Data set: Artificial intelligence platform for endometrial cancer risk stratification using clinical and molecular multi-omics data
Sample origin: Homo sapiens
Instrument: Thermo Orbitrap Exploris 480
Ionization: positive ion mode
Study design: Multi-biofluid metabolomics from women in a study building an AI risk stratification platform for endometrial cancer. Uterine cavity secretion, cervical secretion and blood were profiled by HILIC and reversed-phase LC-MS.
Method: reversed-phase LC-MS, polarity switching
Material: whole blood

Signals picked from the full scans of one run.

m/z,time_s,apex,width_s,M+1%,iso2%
187.087,283,1.3e6,5,-,-
247.004,283,9.1e5,84,16,17
215.082,283,6.4e5,5,-,-
130.065,283,5.2e5,6,-,-
315.080,284,3.3e6,3,8,-
262.982,284,3.1e6,83,-,-
71.029,284,2.1e6,11,-,-
344.985,284,1.9e6,13,-,-
118.086,284,1.6e6,7,-,-
337.062,284,1.5e6,3,-,-
140.068,284,1.3e6,3,-,-
293.098,284,1.3e6,4,13,-
359.044,284,1.1e6,4,-,-
162.113,284,1.0e6,7,-,-
156.042,284,9.9e5,3,-,-
81.521,284,7.4e5,91,-,-
405.947,284,7.4e5,13,-,-
305.157,284,6.5e5,7,-,-
381.026,284,5.5e5,5,-,-
447.932,284,5.2e5,12,-,-
159.092,284,4.4e5,7,-,-
203.053,284,4.3e5,9,-,-
79.018,284,5.8e6,9,-,-
88.112,284,4.9e6,47,-,-
304.212,284,3.2e6,3,16,-
254.173,284,2.6e6,4,13,-
116.986,284,2.0e6,41,-,-
311.269,284,9.3e5,5,-,-
214.180,284,8.1e5,3,-,-
243.157,284,6.0e5,3,-,-
333.251,284,4.1e5,5,-,-
433.236,285,5.3e5,3,-,-
471.738,286,4.4e5,3,45,-
143.118,286,1.1e6,4,-,-
88.112,287,5.1e6,5,-,-
102.091,288,2.6e6,5,-,-
276.127,288,1.1e6,3,-,-
79.018,288,5.2e6,19,-,-
70.013,288,3.0e6,11,-,-
181.029,288,1.2e6,122,-,-
123.117,288,7.6e5,4,-,-
315.080,289,3.4e6,2,-,-
389.973,289,3.3e6,39,-,-
367.991,289,3.1e6,146,-,-
90.526,289,2.9e6,11,-,-
265.982,289,2.6e6,4,12,101
324.002,289,2.5e6,257,14,-
84.081,289,2.1e6,69,-,-
242.284,289,1.8e6,4,16,-
97.991,289,1.8e6,30,-,-
283.008,289,1.6e6,4,19,96
158.049,289,1.6e6,105,-,-
135.003,289,1.4e6,3,-,-
337.062,289,1.3e6,3,-,-
293.098,289,1.2e6,3,-,-
200.060,289,1.1e6,122,-,-
776.837,289,4.3e5,4,59,-
112.978,290,4.3e5,109,-,-
245.129,291,4.9e5,3,-,-
537.676,291,4.3e5,3,-,-
250.045,292,1.8e6,4,8,-
80.948,292,1.4e6,3,-,-
206.081,292,1.2e6,5,11,-
104.992,293,3.7e6,5,-,-
315.080,293,7.0e5,3,-,-
96.922,293,5.9e5,4,-,-
82.945,293,5.6e5,3,-,-
218.212,294,1.3e6,3,-,-
88.112,295,5.9e6,9,-,-
128.107,295,6.1e5,3,-,-
102.091,296,2.8e6,9,-,-
80.050,296,1.7e6,24,-,-
104.992,296,3.6e6,3,-,-
90.526,296,2.2e6,4,-,-
80.948,297,1.7e6,10,-,-
74.060,298,4.6e6,19,-,-
174.185,298,4.5e5,3,-,-
308.183,299,9.1e5,4,-,-
301.118,300,5.7e6,5,15,-
341.111,300,2.0e6,3,-,-
302.103,300,1.5e6,3,20,-
283.108,300,1.4e6,3,-,-
406.151,300,6.6e5,4,-,-
319.129,300,6.4e5,4,-,-
309.127,300,4.4e5,9,-,-
363.092,300,4.3e5,3,-,-
104.992,300,4.7e6,4,-,-
528.280,300,4.2e6,4,60,-
323.100,300,9.7e5,5,19,-
539.270,300,8.1e5,3,58,-
554.261,300,5.2e5,3,-,-
70.013,301,2.7e6,27,-,-
337.062,301,1.6e6,3,-,-
135.003,301,1.0e6,7,-,-
118.086,301,8.8e5,3,-,-
244.954,301,6.6e5,9,-,-
162.112,301,6.4e5,4,-,-
383.965,301,4.7e5,17,-,-
447.932,301,4.4e5,9,-,-
375.098,301,4.3e5,6,-,-
315.080,302,3.2e6,3,-,-
353.117,302,1.2e6,6,19,-
293.098,302,1.2e6,5,-,-
623.248,302,5.3e5,5,50,-
98.975,302,5.9e6,5,-,-
255.157,302,2.3e6,3,11,-
81.070,302,1.3e6,32,-,-
104.992,303,4.3e6,5,-,-
336.063,303,8.6e5,4,-,-
285.168,304,2.1e6,4,18,-
805.409,304,1.0e6,3,50,-
74.060,304,4.8e6,3,-,-
80.050,304,1.7e6,98,-,-
170.060,304,6.4e5,4,-,-
179.070,305,6.3e6,3,10,-
193.086,305,5.5e6,3,14,-
79.018,305,4.0e6,7,-,-
90.526,305,2.7e6,10,-,-
221.081,305,2.3e6,3,18,-
254.108,305,2.1e6,5,33,-
323.048,305,2.0e6,3,-,-
97.991,305,1.5e6,38,-,-
295.049,305,1.4e6,3,-,-
261.074,305,1.1e6,3,-,-
453.271,305,1.1e6,5,28,-
317.040,305,1.1e6,3,-,-
99.531,305,9.4e5,47,-,-
295.058,305,8.1e5,3,-,-
277.038,305,7.3e5,3,-,-
377.052,305,7.2e5,3,-,-
511.063,305,6.3e5,3,-,-
331.129,305,6.3e5,3,-,-
283.056,305,5.8e5,3,-,-
318.065,305,5.6e5,3,-,-
339.022,305,4.6e5,3,-,-
165.055,305,4.4e5,3,-,-
334.037,305,4.1e5,3,-,-
253.109,306,4.3e6,4,23,-
102.091,306,3.3e6,9,-,-
299.139,306,2.4e6,11,23,-
505.210,306,1.9e6,5,22,65
606.076,306,4.4e5,3,-,-
84.081,306,2.4e6,10,-,-
197.081,306,1.1e6,5,-,-
509.163,306,1.1e6,5,26,-
504.208,306,8.6e5,5,-,-
163.133,307,1.1e6,4,-,-
107.070,307,6.4e5,5,-,-
185.115,308,6.0e6,5,10,-
89.060,308,7.5e5,5,-,-
330.227,308,6.7e5,5,-,-
656.215,308,5.3e5,3,-,-
131.049,308,4.4e5,5,-,-
695.343,308,1.4e6,4,42,-
647.209,308,4.6e5,3,-,-
283.108,309,1.2e6,4,-,-
204.105,309,1.2e6,4,-,-
691.236,309,5.2e5,3,-,-
319.129,309,5.1e5,6,-,-
889.827,309,4.8e5,3,-,-
673.424,309,4.1e5,3,-,-
98.975,310,5.8e6,14,-,-
585.271,310,4.6e6,4,37,9
302.103,310,3.4e6,4,16,-
104.992,310,3.2e6,8,-,-
341.111,310,2.7e6,5,20,-
363.093,310,6.8e5,3,-,-
252.157,310,5.9e5,3,-,-
245.101,310,4.6e5,11,-,-
102.091,311,3.2e6,7,-,-
84.081,311,2.1e6,14,9,-
255.113,311,7.4e5,7,-,-
248.960,311,6.8e5,10,-,-
321.131,311,4.6e5,5,-,-
232.986,312,5.6e6,11,8,5
119.126,312,1.3e6,55,-,-
361.139,312,8.8e5,4,-,-
631.011,312,6.8e5,4,120,-
946.012,312,6.0e5,5,103,-
442.982,312,4.7e5,4,-,-
408.085,312,4.5e5,5,-,-
74.060,312,5.5e6,11,-,-
79.018,313,3.4e6,5,-,-
310.202,313,2.7e6,7,21,-
213.014,313,1.9e6,4,13,-
169.050,313,1.1e6,3,-,-
255.157,313,7.2e5,5,-,-
146.060,313,7.2e5,7,-,-
266.034,313,6.5e5,3,-,-
248.023,313,4.1e5,3,-,-
389.122,314,1.3e6,3,23,-
285.168,314,5.6e5,4,-,-
82.537,315,2.5e6,5,-,-
271.019,315,6.3e5,3,-,-
181.024,315,5.5e5,3,-,-
96.922,315,5.3e5,5,-,-
75.055,316,1.4e6,56,-,-
591.318,316,1.1e6,4,37,-
304.300,316,7.0e5,5,-,-
234.207,316,1.0e6,3,-,-
